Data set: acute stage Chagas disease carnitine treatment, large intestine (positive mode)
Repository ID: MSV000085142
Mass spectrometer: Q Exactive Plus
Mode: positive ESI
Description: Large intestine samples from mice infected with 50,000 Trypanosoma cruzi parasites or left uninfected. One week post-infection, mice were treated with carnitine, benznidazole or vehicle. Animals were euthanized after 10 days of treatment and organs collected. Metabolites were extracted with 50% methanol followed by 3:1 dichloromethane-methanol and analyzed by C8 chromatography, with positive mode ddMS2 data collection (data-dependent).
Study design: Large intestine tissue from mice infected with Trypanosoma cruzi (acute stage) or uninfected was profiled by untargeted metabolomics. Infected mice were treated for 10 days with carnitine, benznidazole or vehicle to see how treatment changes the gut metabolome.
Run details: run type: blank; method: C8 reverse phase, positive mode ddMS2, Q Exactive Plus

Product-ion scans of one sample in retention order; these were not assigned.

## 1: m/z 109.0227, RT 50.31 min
{67.055(5.8)|70.942(4.6)|74.998(3.8)|77.002(48.9)|82.065(8.7)|86.007(100.0)|88.953(3.7)|89.008(4.1)|95.012(4.5)|98.014(7.7)|109.022(6.6)}

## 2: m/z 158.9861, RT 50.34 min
{56.965(7.3)|58.961(27.8)|72.081(8.7)|76.933(51.3)|90.977(23.7)|94.944(13.3)|97.992(31.4)|106.041(3.8)|115.047(5.8)|116.002(25.0)|117.960(100.0)|117.997(8.2)|118.967(3.1)|134.012(10.4)|135.970(10.4)|136.008(9.0)|158.986(11.5)}

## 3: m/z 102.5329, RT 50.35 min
{56.965(100.0)|59.061(7.9)|60.045(4.0)|60.081(3.4)|70.013(30.7)|70.968(4.3)|79.018(32.0)|88.023(4.2)}

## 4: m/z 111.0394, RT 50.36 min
{56.965(5.2)|69.914(4.0)|78.999(15.1)|87.004(7.0)|88.005(100.0)|97.010(19.1)}

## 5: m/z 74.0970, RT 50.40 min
{56.050(46.9)|57.034(19.1)|57.045(3.5)|74.097(100.0)}

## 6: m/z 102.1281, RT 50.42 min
{56.965(100.0)|61.008(6.8)|70.013(37.3)|74.097(3.8)|79.018(42.5)|88.023(7.2)|102.128(21.8)}

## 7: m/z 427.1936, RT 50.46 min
{50.964(3.2)|64.978(3.8)|73.037(3.1)|153.863(2.9)|213.073(11.6)|237.110(6.2)|281.100(4.5)|284.253(4.2)|299.108(13.6)|323.146(15.3)|410.038(3.3)|419.939(3.0)|427.192(100.0)}

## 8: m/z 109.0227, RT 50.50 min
{67.055(5.1)|70.942(3.7)|74.998(4.0)|77.002(54.3)|81.070(3.6)|82.066(8.4)|86.007(100.0)|88.953(3.8)|89.008(3.7)|95.012(4.0)|98.014(7.0)|109.022(9.6)}

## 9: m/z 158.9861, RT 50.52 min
{56.965(8.0)|58.961(26.0)|64.978(3.3)|72.081(9.5)|76.933(55.7)|90.977(29.0)|94.944(13.9)|97.992(35.6)|100.076(3.4)|106.041(3.5)|114.091(4.3)|115.047(8.8)|116.002(25.4)|117.960(100.0)|117.998(5.1)|118.968(3.0)|134.012(8.8)|135.970(11.5)|136.008(8.0)|139.018(6.0)|158.986(13.2)}

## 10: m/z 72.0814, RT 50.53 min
{53.039(1.9)|55.018(1.3)|55.055(39.1)|56.050(2.3)|57.058(11.1)|70.066(1.7)|72.081(100.0)}

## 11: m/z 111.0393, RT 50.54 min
{56.965(4.4)|78.999(14.2)|79.018(4.0)|87.004(4.1)|88.005(100.0)|97.010(18.0)}

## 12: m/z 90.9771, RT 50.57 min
{65.039(21.1)|70.025(4.5)|73.085(100.0)}

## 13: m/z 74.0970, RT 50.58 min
{56.050(47.6)|57.034(19.7)|57.045(4.2)|74.097(100.0)}

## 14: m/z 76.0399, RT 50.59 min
{58.029(14.3)|58.066(100.0)|59.037(77.9)|76.040(95.0)}

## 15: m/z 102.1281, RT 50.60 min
{56.965(100.0)|60.081(3.9)|61.008(10.3)|70.013(39.4)|74.097(3.2)|79.018(42.9)|88.023(6.7)|102.128(20.8)}

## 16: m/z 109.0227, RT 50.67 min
{67.055(5.5)|70.942(3.5)|74.998(4.0)|77.002(48.9)|82.066(8.1)|86.007(100.0)|88.953(3.4)|95.012(4.9)|98.014(7.9)|109.022(7.1)}

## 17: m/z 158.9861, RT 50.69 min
{56.965(8.2)|58.961(30.5)|64.978(3.3)|72.081(7.5)|76.933(51.3)|90.977(27.4)|94.944(12.0)|97.992(38.0)|106.041(3.0)|115.047(6.4)|116.002(27.6)|117.960(100.0)|117.997(7.7)|118.967(4.2)|134.012(9.4)|135.970(13.3)|136.008(10.1)|139.018(5.7)|158.986(13.4)}

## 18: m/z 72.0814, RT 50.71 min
{53.039(1.9)|55.019(1.6)|55.055(37.3)|56.050(2.8)|57.058(11.7)|70.066(1.7)|72.081(100.0)}

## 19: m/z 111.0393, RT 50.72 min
{56.965(4.7)|60.045(3.3)|78.999(16.2)|83.061(3.0)|87.004(7.7)|88.005(100.0)|97.010(25.2)}

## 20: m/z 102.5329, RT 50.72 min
{56.965(100.0)|59.061(3.4)|61.008(7.5)|70.013(23.7)|79.018(31.4)|88.023(6.7)}

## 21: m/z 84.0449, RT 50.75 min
{55.055(8.3)|56.050(100.0)|67.055(9.4)|82.066(3.2)|84.045(85.6)}

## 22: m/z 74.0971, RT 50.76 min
{56.050(44.6)|57.034(18.1)|57.045(3.9)|74.097(100.0)}

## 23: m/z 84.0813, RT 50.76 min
{55.055(1.6)|56.050(21.2)|57.053(0.7)|67.055(1.6)|84.081(100.0)}

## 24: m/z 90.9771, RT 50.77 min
{65.039(18.1)|71.069(6.8)|73.085(100.0)}

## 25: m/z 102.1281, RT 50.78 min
{56.965(100.0)|61.008(9.7)|70.013(44.1)|74.097(3.6)|79.018(39.9)|88.024(6.1)|102.128(17.5)}

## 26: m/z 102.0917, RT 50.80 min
{56.965(100.0)|61.008(5.3)|70.013(42.4)|74.097(4.3)|79.018(49.7)|84.081(3.4)|88.024(8.4)|102.092(8.2)}

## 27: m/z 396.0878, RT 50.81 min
{62.982(18.2)|104.009(13.9)|104.992(41.4)|132.987(13.2)|144.040(8.4)|172.034(8.2)|216.024(46.1)|286.088(3.1)|336.066(100.0)|396.086(52.7)}

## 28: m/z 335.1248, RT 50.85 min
{56.965(4.2)|64.978(7.6)|67.055(4.9)|72.938(5.5)|95.086(5.4)|136.993(4.6)|294.087(5.1)|335.123(100.0)}

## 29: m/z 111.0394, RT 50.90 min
{56.965(3.5)|77.999(3.9)|78.999(16.8)|79.018(3.5)|87.005(7.0)|88.005(100.0)|97.010(21.6)}

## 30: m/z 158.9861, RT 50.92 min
{56.965(6.5)|58.961(21.9)|72.081(5.7)|76.933(55.2)|90.977(25.2)|94.944(12.8)|97.992(35.3)|100.076(3.3)|106.042(3.7)|115.047(6.4)|116.002(21.6)|117.960(100.0)|117.997(6.7)|118.967(4.0)|134.012(7.4)|135.970(15.0)|136.008(7.0)|139.018(6.4)|158.986(14.0)}
